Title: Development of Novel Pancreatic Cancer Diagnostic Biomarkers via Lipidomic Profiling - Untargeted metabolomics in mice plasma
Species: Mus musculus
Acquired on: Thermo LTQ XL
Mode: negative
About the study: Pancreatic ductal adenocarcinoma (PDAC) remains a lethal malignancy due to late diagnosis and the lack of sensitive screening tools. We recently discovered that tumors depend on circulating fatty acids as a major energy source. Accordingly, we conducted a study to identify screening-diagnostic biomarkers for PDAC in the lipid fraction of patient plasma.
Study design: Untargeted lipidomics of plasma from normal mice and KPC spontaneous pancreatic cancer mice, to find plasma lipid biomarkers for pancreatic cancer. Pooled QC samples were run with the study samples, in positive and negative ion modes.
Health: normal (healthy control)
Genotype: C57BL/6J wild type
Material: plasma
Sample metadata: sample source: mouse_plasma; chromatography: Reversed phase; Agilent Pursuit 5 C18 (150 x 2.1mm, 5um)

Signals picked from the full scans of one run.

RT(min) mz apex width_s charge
0.19 158.975 9.0e4 8 -
0.70 238.930 2.8e4 7 -
0.88 158.952 6.9e4 42 -
1.01 164.926 1.2e5 5 -
1.02 162.838 7.6e5 5 -
1.02 160.841 7.6e5 5 -
1.02 164.835 2.7e5 4 -
1.02 154.898 1.5e5 4 -
1.02 156.895 1.0e5 4 -
1.04 197.807 5.3e4 4 -
1.10 124.007 4.4e5 6 -
1.10 268.799 3.8e5 3 -
1.10 150.886 2.5e5 3 -
1.10 152.883 2.5e5 3 -
1.11 215.031 2.9e6 5 -
1.11 217.029 9.4e5 5 -
1.11 94.925 4.2e5 6 -
1.12 92.928 2.5e5 5 -
1.12 278.828 2.2e5 2 -
1.13 286.860 2.0e5 2 -
1.16 179.055 7.5e5 10 -
1.16 101.024 3.3e5 9 -
1.16 296.888 2.5e5 12 -
1.16 119.034 2.5e5 8 -
1.17 113.024 3.3e5 9 -
1.18 161.045 2.5e5 9 -
1.18 225.060 2.5e5 7 -
1.19 170.943 2.0e5 10 -
1.20 89.024 2.9e5 11 -
1.25 112.985 1.5e6 10 -
1.25 248.959 4.9e5 9 -
1.25 316.946 2.4e5 7 -
1.26 102.956 8.1e5 14 -
1.26 238.930 4.9e5 12 -
1.26 306.917 3.4e5 10 -
1.26 180.972 3.1e5 9 -
1.26 104.953 2.8e5 13 -
1.26 292.984 1.9e5 2 -
1.27 157.011 1.2e6 11 -
1.27 201.037 3.9e5 9 -
1.28 277.072 4.7e5 5 -
1.31 146.982 6.1e5 14 -
1.31 228.901 2.5e5 13 -
1.31 148.979 2.0e5 3 -
1.31 230.899 1.5e5 2 -
1.32 286.860 2.1e5 3 -
1.32 278.828 2.5e5 3 -
1.32 92.928 2.3e5 8 -
1.34 187.041 1.2e6 2 -
1.34 182.043 2.8e5 2 -
1.35 249.069 3.2e6 4 1
1.35 114.056 2.7e6 3 -
1.36 94.925 4.1e5 14 -
1.36 172.014 3.3e5 3 -
1.37 268.799 3.9e5 8 -
1.37 223.053 3.8e5 3 -
1.37 189.066 3.6e5 3 -
1.37 270.796 2.6e5 6 -
1.37 266.802 2.6e5 6 -
1.37 152.883 2.4e5 10 -
1.37 307.027 1.9e5 2 -
1.38 210.841 1.8e5 4 -
1.41 150.886 2.5e5 11 -
1.43 160.841 1.1e6 43 -
1.43 162.838 1.1e6 43 -
1.43 164.835 3.7e5 43 -
1.43 283.056 2.8e5 4 -
1.47 251.084 1.8e6 6 1
1.47 217.097 1.3e6 6 -
1.47 173.108 8.0e5 6 -
1.47 116.071 6.6e5 6 -
1.47 338.095 5.1e5 6 -
1.47 174.029 2.7e5 5 -
1.47 309.043 2.4e5 4 -
1.47 203.082 2.2e5 4 -
1.58 117.045 3.0e5 17 -
1.59 265.099 4.3e6 8 1
1.59 231.113 2.2e6 8 1
1.59 130.087 1.8e6 8 -
1.59 187.123 1.3e6 8 -
1.59 299.084 1.3e6 7 1
1.59 164.071 9.2e5 9 -
1.59 188.045 4.9e5 9 -
1.59 221.107 4.2e5 8 -
1.59 323.058 3.9e5 8 -
1.59 222.029 1.8e5 5 -
1.59 172.043 1.6e5 3 -
1.71 94.925 2.1e5 29 -
1.72 150.886 1.5e5 23 -
1.72 152.883 1.4e5 23 -
1.73 410.219 1.5e6 9 1
1.73 420.248 7.9e5 9 1
1.73 374.242 5.4e5 9 1
1.73 268.799 1.0e5 21 -
1.73 156.895 1.0e5 34 -
1.79 154.898 1.6e5 36 -
1.80 164.926 1.1e5 3 -
1.84 210.841 5.8e4 10 -
1.89 164.926 9.9e4 3 -
1.96 164.917 1.1e5 7 -
